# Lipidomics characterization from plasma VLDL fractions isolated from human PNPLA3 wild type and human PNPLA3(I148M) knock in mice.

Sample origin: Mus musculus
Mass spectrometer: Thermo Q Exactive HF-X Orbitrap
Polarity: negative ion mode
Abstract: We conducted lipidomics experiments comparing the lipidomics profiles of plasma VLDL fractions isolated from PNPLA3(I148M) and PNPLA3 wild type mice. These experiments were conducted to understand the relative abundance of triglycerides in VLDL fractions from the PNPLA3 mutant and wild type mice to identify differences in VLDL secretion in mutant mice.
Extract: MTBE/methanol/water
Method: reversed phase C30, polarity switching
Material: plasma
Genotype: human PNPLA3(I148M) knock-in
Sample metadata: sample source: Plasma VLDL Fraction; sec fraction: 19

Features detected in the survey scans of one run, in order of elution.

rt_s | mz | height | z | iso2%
466 | 376.0677 | 4.5e4 | - | -
466 | 212.9648 | 5.4e4 | - | -
469 | 242.1765 | 8.5e4 | - | -
469 | 522.9105 | 6.7e4 | - | -
470 | 619.8706 | 4.8e4 | - | -
471 | 466.9447 | 9.4e4 | - | -
471 | 692.7812 | 7.0e4 | - | -
472 | 632.8832 | 8.9e4 | - | -
472 | 294.9538 | 7.2e4 | - | -
472 | 249.0139 | 6.9e4 | - | -
473 | 793.6303 | 1.1e5 | - | -
473 | 572.8214 | 6.6e4 | - | -
473 | 236.9297 | 1.1e5 | - | -
473 | 353.9546 | 7.9e4 | - | -
473 | 486.9526 | 6.8e4 | - | -
473 | 504.8769 | 4.4e4 | - | -
474 | 224.9034 | 1.4e5 | - | -
474 | 280.0899 | 5.3e4 | - | -
476 | 763.6060 | 4.9e4 | - | -
477 | 245.9889 | 5.7e4 | - | -
478 | 548.9482 | 5.5e4 | - | -
479 | 249.0097 | 1.6e5 | - | -
479 | 600.9192 | 5.5e4 | - | -
479 | 227.0278 | 4.8e4 | - | -
479 | 415.9249 | 4.3e4 | - | -
480 | 249.9640 | 1.2e5 | - | -
480 | 248.8306 | 1.1e5 | - | -
480 | 248.7299 | 1.1e5 | - | -
480 | 571.8931 | 6.3e4 | - | -
481 | 490.8583 | 4.8e4 | - | -
481 | 456.8981 | 6.9e4 | - | -
481 | 301.5257 | 6.7e4 | - | -
481 | 443.1508 | 5.0e4 | - | -
482 | 688.9582 | 5.7e4 | - | -
482 | 239.0670 | 5.3e4 | - | -
485 | 343.1242 | 6.8e4 | - | -
486 | 763.6047 | 5.0e4 | - | -
487 | 249.9636 | 7.9e4 | - | -
487 | 362.8759 | 5.8e4 | - | -
487 | 573.8914 | 4.9e4 | - | -
488 | 415.9249 | 6.9e4 | - | -
488 | 666.8458 | 4.7e4 | - | -
489 | 248.9329 | 1.0e5 | - | -
489 | 376.0678 | 7.5e4 | - | -
489 | 736.5854 | 6.0e4 | - | -
491 | 339.9046 | 8.7e4 | - | -
491 | 588.8350 | 6.2e4 | - | -
492 | 688.7870 | 6.0e4 | - | -
492 | 668.8434 | 5.3e4 | - | -
492 | 486.9519 | 5.0e4 | - | -
493 | 367.1351 | 6.9e4 | - | -
493 | 644.8049 | 5.7e4 | - | -
494 | 249.9638 | 6.4e4 | - | -
496 | 208.0725 | 1.0e5 | - | -
496 | 201.0988 | 7.7e4 | - | -
496 | 219.0983 | 7.6e4 | - | -
496 | 522.9102 | 7.5e4 | - | -
496 | 294.9538 | 7.3e4 | - | -
496 | 229.0080 | 7.0e4 | - | -
496 | 244.1138 | 8.9e4 | - | -
497 | 262.9896 | 8.9e4 | - | -
497 | 250.9805 | 8.3e4 | - | -
497 | 343.1239 | 7.8e4 | - | -
497 | 490.8587 | 5.1e4 | - | -
498 | 247.7952 | 9.0e4 | - | -
498 | 235.9192 | 7.0e4 | - | -
498 | 582.8821 | 5.9e4 | - | -
499 | 210.8837 | 1.2e5 | - | -
499 | 224.9002 | 1.2e5 | - | -
499 | 542.8536 | 6.8e4 | - | -
500 | 372.1138 | 7.1e4 | - | -
501 | 486.9520 | 5.5e4 | - | -
502 | 224.9030 | 1.1e5 | - | -
502 | 773.6429 | 6.6e4 | - | -
503 | 590.8978 | 7.4e4 | - | -
503 | 540.9239 | 7.2e4 | - | -
504 | 602.8536 | 6.9e4 | - | -
504 | 690.7833 | 6.6e4 | - | -
504 | 230.0414 | 6.5e4 | - | -
504 | 249.9639 | 1.1e5 | - | -
504 | 403.0931 | 9.4e4 | - | -
504 | 384.9483 | 7.4e4 | - | -
504 | 229.0083 | 5.6e4 | - | -
504 | 504.8761 | 4.3e4 | - | -
505 | 688.9574 | 6.7e4 | - | -
506 | 638.8130 | 6.8e4 | - | -
507 | 793.6291 | 7.0e4 | - | -
508 | 357.0641 | 8.0e4 | - | -
509 | 339.9046 | 8.9e4 | - | -
509 | 330.1119 | 8.6e4 | - | -
509 | 212.9647 | 6.5e4 | - | -
509 | 458.8947 | 5.9e4 | - | -
510 | 245.9889 | 7.1e4 | - | -
511 | 573.8908 | 5.2e4 | - | -
512 | 353.9547 | 8.4e4 | - | -
512 | 362.9415 | 6.6e4 | - | -
513 | 253.1447 | 6.0e4 | - | -
514 | 588.8350 | 5.4e4 | - | -
515 | 236.9297 | 6.7e4 | - | -
516 | 540.9234 | 8.2e4 | - | -
